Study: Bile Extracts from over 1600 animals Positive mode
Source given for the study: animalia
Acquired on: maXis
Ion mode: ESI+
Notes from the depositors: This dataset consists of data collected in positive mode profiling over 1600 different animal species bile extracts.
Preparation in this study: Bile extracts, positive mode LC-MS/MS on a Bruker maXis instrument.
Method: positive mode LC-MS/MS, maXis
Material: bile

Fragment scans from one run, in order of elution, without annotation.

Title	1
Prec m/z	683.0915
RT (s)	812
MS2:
135.0026 (3.1%)
192.9732 (3.1%)
515.1169 (3.6%)
539.8453 (3.9%)
540.0018 (12.2%)
558.0317 (3.3%)
621.8842 (3.4%)
621.9222 (6.5%)
622.0301 (100.0%)
622.1100 (3.1%)
623.0015 (10.7%)
623.0399 (7.5%)
624.0317 (4.1%)

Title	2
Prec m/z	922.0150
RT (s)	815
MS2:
442.8973 (2.3%)
677.9459 (2.5%)
922.0114 (100.0%)

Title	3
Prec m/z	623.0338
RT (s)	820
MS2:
125.9932 (3.6%)
204.9773 (3.4%)
269.9378 (6.3%)
287.9475 (5.3%)
289.9430 (7.1%)
290.9264 (4.8%)
291.9372 (3.6%)
311.9479 (4.2%)
329.9605 (4.9%)
331.9541 (12.4%)
333.9462 (4.2%)
351.9597 (9.9%)
353.9539 (5.2%)
373.9609 (4.6%)
393.9695 (24.2%)
395.9697 (3.8%)
413.9786 (16.3%)
415.9714 (16.3%)
455.9872 (20.8%)
457.9827 (6.4%)
475.9943 (23.9%)
477.9854 (40.1%)
478.9805 (5.1%)
540.0054 (100.0%)
541.0109 (9.6%)
558.0161 (33.9%)
559.0278 (4.1%)
623.0317 (92.0%)

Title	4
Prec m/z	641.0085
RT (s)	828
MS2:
477.9879 (23.0%)
582.0166 (24.8%)
602.0187 (100.0%)
603.0327 (26.9%)
621.9589 (21.8%)

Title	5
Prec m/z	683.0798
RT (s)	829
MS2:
477.9852 (4.3%)
539.9867 (11.1%)
622.0266 (100.0%)
622.9832 (6.1%)
623.0355 (16.5%)

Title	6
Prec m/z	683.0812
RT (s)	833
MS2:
149.0176 (5.1%)
337.4069 (4.4%)
414.9633 (3.6%)
478.0046 (3.7%)
539.9866 (8.8%)
587.8906 (3.8%)
621.8632 (5.4%)
621.9335 (13.5%)
622.0241 (100.0%)
623.0365 (18.6%)
623.9973 (3.6%)
624.0500 (5.4%)

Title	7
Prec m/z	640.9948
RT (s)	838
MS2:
175.0157 (35.3%)
280.9438 (36.2%)
581.9959 (38.6%)
601.9708 (70.1%)
602.0235 (100.0%)
621.9808 (32.9%)
